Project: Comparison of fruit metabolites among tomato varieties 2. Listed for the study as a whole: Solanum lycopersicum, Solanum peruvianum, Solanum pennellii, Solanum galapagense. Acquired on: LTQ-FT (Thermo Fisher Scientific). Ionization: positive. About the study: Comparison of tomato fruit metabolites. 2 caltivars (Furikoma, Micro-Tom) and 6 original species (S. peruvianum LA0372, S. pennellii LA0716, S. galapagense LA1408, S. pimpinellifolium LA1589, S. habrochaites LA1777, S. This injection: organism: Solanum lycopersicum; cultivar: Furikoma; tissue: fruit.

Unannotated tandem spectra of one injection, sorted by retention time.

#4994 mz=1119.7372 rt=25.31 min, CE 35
1005.396 100
829.900 53
1007.396 48
767.918 36
731.339 25
1061.741 23

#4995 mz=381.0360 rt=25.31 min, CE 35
312.945 100
311.955 31

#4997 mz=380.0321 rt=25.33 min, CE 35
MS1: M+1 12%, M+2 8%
311.953 100

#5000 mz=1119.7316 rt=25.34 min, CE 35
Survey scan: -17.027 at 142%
668.456 100
1075.451 54
990.244 28

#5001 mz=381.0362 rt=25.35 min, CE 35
312.963 100
311.953 31

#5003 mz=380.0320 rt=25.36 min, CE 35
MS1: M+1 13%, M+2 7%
311.941 100

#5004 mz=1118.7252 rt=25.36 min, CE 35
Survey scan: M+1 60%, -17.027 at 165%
525.001 100
1004.770 37

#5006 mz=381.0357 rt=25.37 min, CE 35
312.964 100
312.052 45

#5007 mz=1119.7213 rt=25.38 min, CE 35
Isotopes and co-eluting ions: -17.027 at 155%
621.429 100
958.529 49

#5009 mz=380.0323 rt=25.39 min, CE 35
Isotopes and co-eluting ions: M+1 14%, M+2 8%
311.951 100

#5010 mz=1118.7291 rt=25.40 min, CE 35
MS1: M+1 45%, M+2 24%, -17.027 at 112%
443.380 100
795.436 62
1058.648 31
769.877 20

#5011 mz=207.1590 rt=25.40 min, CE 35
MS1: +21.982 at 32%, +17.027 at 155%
151.013 100
133.109 48
145.158 32
89.094 21
189.149 3

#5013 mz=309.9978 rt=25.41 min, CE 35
281.963 100
246.021 50
267.947 43
244.027 26
203.989 19
202.083 8
247.118 8
209.217 6
245.118 6
208.077 4
176.969 4
240.047 3

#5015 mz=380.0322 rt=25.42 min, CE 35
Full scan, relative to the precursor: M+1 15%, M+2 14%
311.914 100

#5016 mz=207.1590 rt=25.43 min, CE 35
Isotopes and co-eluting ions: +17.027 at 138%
151.095 100
145.144 33

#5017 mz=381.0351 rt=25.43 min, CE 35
313.044 100
312.113 36

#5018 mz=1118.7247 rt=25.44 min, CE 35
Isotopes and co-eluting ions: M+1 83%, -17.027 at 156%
1043.340 100
1100.382 88
784.544 74
485.524 39

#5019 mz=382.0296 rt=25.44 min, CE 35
313.909 100

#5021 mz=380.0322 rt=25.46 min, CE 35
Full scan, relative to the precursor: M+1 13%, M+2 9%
311.923 100

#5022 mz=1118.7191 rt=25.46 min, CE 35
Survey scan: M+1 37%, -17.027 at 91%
573.893 100
927.305 58
955.790 56
485.401 38
610.215 23
828.447 21

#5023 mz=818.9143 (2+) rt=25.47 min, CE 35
786.615 100
680.004 51
1164.544 41
736.999 41
736.304 34
777.802 33
778.656 27
1165.516 22
1065.421 17
1221.479 15
744.477 14
665.835 13
723.059 12
801.587 11
787.475 10
994.451 9
666.467 9
688.025 8
800.780 8
809.667 7
472.215 7
1066.425 7
681.004 7
1166.439 6
727.794 6
1222.491 6
1358.547 5
795.798 5
808.454 5
1359.656 5
571.321 5
769.491 4
745.299 4
722.318 4
642.489 4
455.181 4

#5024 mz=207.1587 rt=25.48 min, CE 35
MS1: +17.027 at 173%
151.048 100
133.147 51
145.100 37
89.102 23

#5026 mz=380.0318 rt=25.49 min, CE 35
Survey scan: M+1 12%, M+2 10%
311.984 100

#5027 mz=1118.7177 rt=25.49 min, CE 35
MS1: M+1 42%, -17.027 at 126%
485.062 100
537.276 88
1005.287 76
609.477 53

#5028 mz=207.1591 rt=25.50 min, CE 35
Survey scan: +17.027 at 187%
151.087 100
133.071 52
145.132 27
189.137 3

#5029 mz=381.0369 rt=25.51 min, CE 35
312.937 100
311.931 34

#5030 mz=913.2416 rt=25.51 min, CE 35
894.712 100
646.841 83
379.921 32
535.981 19
629.446 10

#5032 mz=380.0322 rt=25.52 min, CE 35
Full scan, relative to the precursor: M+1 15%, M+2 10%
311.918 100

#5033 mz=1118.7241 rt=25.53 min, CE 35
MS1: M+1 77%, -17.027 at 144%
649.583 100
665.157 49
609.586 46
558.178 38

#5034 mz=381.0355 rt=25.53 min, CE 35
312.963 100
312.013 31

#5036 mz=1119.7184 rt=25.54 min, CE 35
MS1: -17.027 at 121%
796.295 100
1089.892 99
529.393 98
795.443 35

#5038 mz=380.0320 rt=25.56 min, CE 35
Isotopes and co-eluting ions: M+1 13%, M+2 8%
311.905 100

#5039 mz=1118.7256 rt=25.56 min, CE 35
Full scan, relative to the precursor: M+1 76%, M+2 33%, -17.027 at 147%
838.180 100
1023.824 15
558.158 14

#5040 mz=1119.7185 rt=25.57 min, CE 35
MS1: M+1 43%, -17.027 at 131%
1078.394 100
1087.238 48

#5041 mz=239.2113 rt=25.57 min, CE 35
133.107 100
209.258 66
85.995 46
120.998 41
203.216 40
210.960 40
218.157 33
183.067 31
224.743 28
123.110 22
198.083 22
207.986 21
221.991 19
155.027 15
159.145 15
151.130 14
137.004 13
223.226 13
161.147 12
196.236 11
193.064 10
151.878 10

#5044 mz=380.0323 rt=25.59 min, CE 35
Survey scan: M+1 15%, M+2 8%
311.973 100

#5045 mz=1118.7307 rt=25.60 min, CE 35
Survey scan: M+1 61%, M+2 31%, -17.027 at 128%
1060.262 100
624.441 86
1020.601 79
796.487 77
1046.289 58
778.387 58
1100.163 48
339.014 40
340.230 34

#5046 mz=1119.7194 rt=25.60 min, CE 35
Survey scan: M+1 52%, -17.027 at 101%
1073.036 100
1083.182 81
1091.763 54

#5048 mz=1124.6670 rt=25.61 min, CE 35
1066.622 100
1106.539 27
1065.649 16
995.516 7
1096.656 4
1038.569 4
1067.552 4

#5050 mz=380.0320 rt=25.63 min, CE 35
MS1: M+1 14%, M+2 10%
311.932 100
